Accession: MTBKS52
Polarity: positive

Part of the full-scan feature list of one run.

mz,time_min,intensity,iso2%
554.570,16.61,4.6e1,-
647.614,16.61,4.5e1,-
611.197,16.61,3.7e1,-
597.631,16.61,2.5e1,-
145.967,16.61,9.8e0,-
610.629,16.62,4.6e1,-
633.608,16.62,3.3e1,-
494.465,16.62,2.3e1,-
473.349,16.62,1.8e1,-
380.339,16.62,1.2e1,-
650.665,16.63,5.1e1,-
610.618,16.63,5.0e1,-
338.347,16.63,4.8e1,-
651.644,16.63,3.7e1,-
525.504,16.63,2.7e1,-
570.603,16.63,1.8e1,-
536.520,16.63,5.4e1,-
579.562,16.63,4.3e1,-
485.394,16.63,2.7e1,-
514.541,16.63,1.6e1,-
457.339,16.63,1.6e1,-
359.243,16.63,1.5e1,-
171.153,16.63,1.5e1,-
734.672,16.63,1.4e1,-
709.511,16.63,1.1e1,-
400.317,16.63,1.1e1,-
603.545,16.64,4.6e1,-
674.653,16.64,4.5e1,-
357.267,16.64,4.3e1,-
589.536,16.64,3.5e1,-
719.702,16.64,1.4e1,-
660.640,16.65,4.7e1,-
617.576,16.65,3.8e1,-
549.517,16.65,3.6e1,-
694.725,16.65,2.9e1,-
520.485,16.65,2.8e1,-
677.678,16.65,2.6e1,-
702.692,16.65,2.3e1,-
397.334,16.66,2.3e1,-
102.095,16.66,1.9e1,-
129.992,16.66,1.6e1,-
602.564,16.67,5.0e1,-
406.335,16.67,2.9e1,-
600.535,16.67,2.7e1,-
670.635,16.67,2.7e1,-
730.711,16.67,2.2e1,-
280.169,16.67,1.7e1,-
589.553,16.68,3.1e1,-
341.279,16.68,1.8e1,-
720.723,16.68,1.8e1,-
527.531,16.68,1.4e1,-
724.683,16.68,9.1e0,-
784.592,16.68,3.8e1,-
565.559,16.68,3.7e1,-
678.687,16.68,3.6e1,-
528.420,16.68,2.0e1,-
481.452,16.68,1.4e1,-
147.933,16.68,1.2e1,-
113.137,16.68,8.5e0,-
624.645,16.69,5.1e1,-
646.633,16.69,4.5e1,-
616.576,16.69,4.4e1,-
522.502,16.69,3.8e1,-
443.338,16.69,2.8e1,-
688.674,16.69,2.6e1,-
570.476,16.69,2.6e1,-
625.636,16.69,2.6e1,-
712.621,16.69,1.3e1,-
386.289,16.69,1.2e1,-
595.596,16.70,5.0e1,-
554.570,16.70,4.4e1,-
615.555,16.70,3.7e1,-
553.552,16.70,2.9e1,-
663.486,16.70,2.7e1,-
489.347,16.70,2.4e1,-
718.720,16.70,2.2e1,-
640.672,16.70,1.8e1,-
605.578,16.71,4.6e1,-
547.501,16.71,3.3e1,-
532.487,16.71,2.6e1,-
701.691,16.71,2.0e1,-
575.409,16.71,2.0e1,-
703.562,16.71,1.5e1,-
662.663,16.72,4.7e1,-
617.564,16.72,3.5e1,-
385.290,16.72,3.0e1,-
683.626,16.72,2.4e1,-
215.125,16.72,1.2e1,-
675.508,16.72,1.2e1,-
400.310,16.72,1.0e1,-
619.594,16.73,4.7e1,-
649.658,16.73,3.4e1,-
102.128,16.73,3.3e1,-
139.994,16.73,1.5e1,-
709.480,16.73,1.2e1,-
401.287,16.74,4.5e1,-
621.613,16.74,4.4e1,-
635.619,16.74,3.7e1,-
535.489,16.74,2.3e1,-
514.527,16.74,1.8e1,-
750.521,16.74,1.7e1,-
728.586,16.74,1.4e1,-
136.022,16.74,1.3e1,-
543.588,16.74,7.1e0,-
548.519,16.74,4.7e1,-
182.192,16.74,4.3e1,-
399.307,16.74,3.7e1,-
567.555,16.74,3.4e1,-
480.452,16.74,1.8e1,-
511.505,16.74,1.7e1,-
261.136,16.74,1.7e1,-
512.398,16.74,1.4e1,-
503.362,16.74,9.3e0,-
616.580,16.75,5.2e1,-
628.570,16.75,4.4e1,-
508.481,16.75,3.5e1,-
601.546,16.75,3.4e1,-
520.496,16.75,2.8e1,-
521.490,16.75,2.3e1,-
685.661,16.75,1.3e1,-
630.590,16.76,4.6e1,-
607.596,16.76,4.5e1,-
575.535,16.76,3.0e1,-
661.637,16.76,3.0e1,-
226.959,16.76,8.1e0,-
562.536,16.77,4.8e1,-
512.520,16.77,3.3e1,-
617.571,16.77,3.3e1,-
445.324,16.77,2.4e1,-
535.501,16.77,2.2e1,-
588.554,16.78,4.1e1,-
591.560,16.78,4.0e1,-
554.551,16.78,3.8e1,-
523.501,16.78,2.3e1,-
670.629,16.79,3.1e1,-
537.521,16.79,3.0e1,-
653.678,16.79,2.1e1,-
440.361,16.79,1.7e1,-
124.089,16.79,1.4e1,-
646.619,16.79,5.2e1,-
588.544,16.79,4.2e1,-
560.512,16.79,3.8e1,-
649.644,16.79,3.6e1,-
633.623,16.79,3.4e1,-
597.619,16.79,2.7e1,-
603.568,16.80,4.5e1,-
577.539,16.80,4.3e1,-
623.638,16.80,4.0e1,-
702.690,16.80,3.5e1,-
217.106,16.80,3.0e1,-
313.240,16.80,2.6e1,-
494.469,16.80,2.2e1,-
366.325,16.80,1.0e1,-
574.526,16.81,5.3e1,-
338.343,16.81,4.9e1,-
676.672,16.81,4.6e1,-
628.582,16.81,4.2e1,-
656.608,16.81,3.9e1,-
102.127,16.81,2.4e1,-
544.471,16.81,2.0e1,-
540.545,16.82,4.5e1,-
510.498,16.82,3.1e1,-
570.592,16.82,3.1e1,-
677.658,16.82,2.7e1,-
519.463,16.82,1.9e1,-
424.382,16.82,1.1e1,-
658.635,16.83,4.4e1,-
406.332,16.83,4.1e1,-
600.536,16.83,3.9e1,-
586.518,16.83,3.9e1,-
702.552,16.83,2.0e1,-
464.441,16.83,8.1e0,-
690.678,16.84,3.9e1,-
146.986,16.84,3.3e1,-
589.544,16.84,3.3e1,-
573.511,16.84,3.1e1,-
521.135,16.84,2.3e1,-
129.990,16.84,1.8e1,-
703.707,16.84,1.5e1,-
538.531,16.85,5.6e1,-
357.265,16.85,4.5e1,-
520.144,16.85,4.1e1,-
615.561,16.85,3.5e1,-
569.578,16.85,3.4e1,-
102.131,16.85,2.8e1,-
443.343,16.85,2.7e1,-
341.268,16.85,2.6e1,-
273.169,16.85,2.3e1,-
498.493,16.85,2.2e1,-
697.620,16.85,1.9e1,-
567.197,16.85,1.8e1,-
554.572,16.85,4.6e1,-
385.297,16.85,4.3e1,-
508.479,16.85,3.4e1,-
415.300,16.85,2.7e1,-
523.494,16.85,2.5e1,-
653.595,16.85,2.2e1,-
545.132,16.85,1.7e1,-
331.217,16.85,1.4e1,-
632.619,16.86,5.5e1,-
593.582,16.86,5.4e1,-
566.203,16.86,4.8e1,-
560.521,16.86,4.0e1,-
567.551,16.86,3.5e1,-
671.623,16.86,2.4e1,-
513.519,16.86,1.7e1,-
527.548,16.86,1.5e1,-
457.338,16.86,1.4e1,-
617.570,16.87,4.9e1,-
678.669,16.87,4.3e1,-
537.513,16.87,3.6e1,-
633.607,16.87,3.1e1,-
575.535,16.87,3.0e1,-
701.603,16.87,2.4e1,-
728.702,16.87,2.2e1,-
674.658,16.88,5.3e1,-
605.574,16.88,5.2e1,-
182.195,16.88,4.1e1,-
492.445,16.88,1.9e1,-
660.637,16.89,5.6e1,-
610.632,16.89,5.0e1,-
635.627,16.89,4.5e1,-
553.561,16.89,3.9e1,-
609.623,16.89,3.6e1,-
546.505,16.89,3.1e1,-
663.484,16.89,3.0e1,-
473.354,16.89,2.4e1,-
261.141,16.89,1.7e1,-
358.265,16.89,1.6e1,-
562.528,16.90,5.3e1,-
619.598,16.90,4.4e1,-
217.107,16.90,2.6e1,-
611.645,16.90,2.5e1,-
507.466,16.90,2.4e1,-
631.606,16.90,2.8e1,-
744.739,16.90,2.3e1,-
327.243,16.90,2.3e1,-
631.580,16.91,3.4e1,-
102.127,16.91,3.2e1,-
556.582,16.91,2.5e1,-
484.391,16.91,2.1e1,-
751.535,16.91,2.0e1,-
581.453,16.91,1.0e1,-
510.506,16.92,3.5e1,-
713.641,16.92,1.6e1,-
112.017,16.92,1.1e1,-
642.599,16.93,3.2e1,-
533.484,16.93,2.8e1,-
380.337,16.93,1.9e1,-
424.376,16.93,1.9e1,-
477.407,16.93,1.9e1,-
670.629,16.94,3.0e1,-
495.464,16.94,1.4e1,-
401.287,16.95,3.8e1,-
597.614,16.95,3.4e1,-
313.242,16.95,2.9e1,-
149.021,16.95,2.3e1,-
732.738,16.95,2.1e1,-
182.190,16.95,5.1e1,-
536.515,16.95,4.3e1,-
512.523,16.95,4.1e1,-
443.334,16.95,3.2e1,-
591.557,16.96,5.3e1,-
688.665,16.96,4.8e1,-
551.527,16.96,3.1e1,-
700.685,16.96,2.5e1,-
467.440,16.96,1.6e1,-
466.438,16.96,1.4e1,-
479.431,16.96,1.3e1,-
660.646,16.97,5.2e1,-
588.550,16.97,4.5e1,-
633.608,16.97,4.3e1,-
692.696,16.97,3.9e1,-
619.584,16.97,3.7e1,-
569.597,16.97,3.0e1,-
695.646,16.97,2.7e1,-
102.091,16.97,2.2e1,-
707.714,16.97,1.8e1,-
454.416,16.97,1.7e1,-
265.968,16.97,1.7e1,-
621.404,16.97,1.5e1,-
429.238,16.97,1.1e1,-
499.399,16.97,1.0e1,-
665.662,16.98,3.7e1,-
601.547,16.98,3.5e1,-
665.462,16.98,1.6e1,-
397.326,16.98,1.2e1,-
279.162,16.98,1.1e1,-
617.593,16.99,3.6e1,-
667.592,16.99,2.0e1,-
519.475,17.01,2.5e1,-
303.310,17.01,4.2e1,-
175.149,17.01,2.9e1,-
339.510,17.01,2.9e1,-
149.026,17.01,1.5e1,-
674.646,17.02,5.5e1,-
226.949,17.02,1.5e1,-
546.495,17.03,4.0e1,-
392.300,17.03,2.5e1,-
705.714,17.03,2.4e1,-
664.670,17.04,5.6e1,-
588.544,17.04,4.8e1,-
573.503,17.04,4.4e1,-
643.596,17.04,3.6e1,-
445.315,17.04,3.6e1,-
627.554,17.04,3.2e1,-
673.649,17.04,3.1e1,-
473.352,17.04,2.6e1,-
145.976,17.04,1.1e1,-
633.609,17.05,5.1e1,-
599.534,17.05,4.5e1,-
651.665,17.05,3.8e1,-
702.684,17.05,3.8e1,-
542.560,17.05,2.6e1,-
480.445,17.05,2.4e1,-
103.960,17.05,2.4e1,-
509.490,17.05,2.4e1,-
511.508,17.05,2.3e1,-
514.536,17.05,2.0e1,-
366.318,17.05,1.0e1,-
595.589,17.06,5.2e1,-
631.588,17.06,5.0e1,-
686.651,17.06,4.4e1,-
600.532,17.06,3.9e1,-
570.594,17.06,3.1e1,-
313.229,17.06,3.0e1,-
726.659,17.06,2.5e1,-
494.476,17.06,2.5e1,-
746.741,17.06,2.2e1,-
760.748,17.06,2.0e1,-
149.029,17.06,1.2e1,-
357.266,17.06,5.2e1,-
574.535,17.06,4.9e1,-
401.293,17.06,4.4e1,-
653.676,17.06,2.6e1,-
422.370,17.06,1.8e1,-
649.474,17.06,1.7e1,-
495.483,17.06,1.5e1,-
482.395,17.06,1.3e1,-
391.287,17.07,4.5e1,-
583.592,17.07,4.0e1,-
730.708,17.07,3.0e1,-
708.721,17.07,2.9e1,-
612.644,17.07,2.6e1,-
653.564,17.07,2.1e1,-
341.269,17.07,1.7e1,-
170.097,17.07,1.5e1,-
526.525,17.08,5.5e1,-
560.515,17.08,5.2e1,-
603.560,17.08,5.1e1,-
553.550,17.08,4.5e1,-
570.476,17.08,4.1e1,-
703.678,17.08,2.8e1,-
313.238,17.08,2.8e1,-
506.463,17.08,2.5e1,-
492.458,17.08,2.4e1,-
575.526,17.09,5.3e1,-
563.530,17.09,4.8e1,-
534.494,17.09,4.4e1,-
525.511,17.09,3.1e1,-
355.291,17.09,2.6e1,-
693.699,17.09,2.5e1,-
654.617,17.10,5.1e1,-
549.516,17.10,4.2e1,-
535.499,17.10,4.1e1,-
445.322,17.10,3.7e1,-
547.494,17.10,3.7e1,-
496.488,17.10,3.2e1,-
518.478,17.10,2.2e1,-
700.661,17.11,4.7e1,-
663.654,17.11,4.2e1,-
637.640,17.11,4.1e1,-
659.621,17.11,3.6e1,-
720.734,17.11,2.7e1,-
182.191,17.12,5.5e1,-
589.543,17.12,5.3e1,-
567.567,17.12,4.9e1,-
546.502,17.12,4.5e1,-
584.597,17.12,4.0e1,-
561.515,17.12,3.7e1,-
508.484,17.12,3.4e1,-
504.444,17.12,2.1e1,-
601.540,17.12,5.5e1,-
413.274,17.12,4.9e1,-
663.666,17.12,3.5e1,-
217.108,17.12,3.4e1,-
507.466,17.12,3.4e1,-
533.484,17.12,3.3e1,-
677.686,17.12,3.0e1,-
528.434,17.12,2.2e1,-
528.559,17.12,1.7e1,-
527.543,17.12,1.4e1,-
588.547,17.13,5.6e1,-
686.642,17.13,5.4e1,-
635.626,17.13,5.3e1,-
102.129,17.13,4.8e1,-
628.583,17.13,4.7e1,-
670.618,17.13,4.5e1,-
611.634,17.13,3.6e1,-
519.451,17.13,3.1e1,-
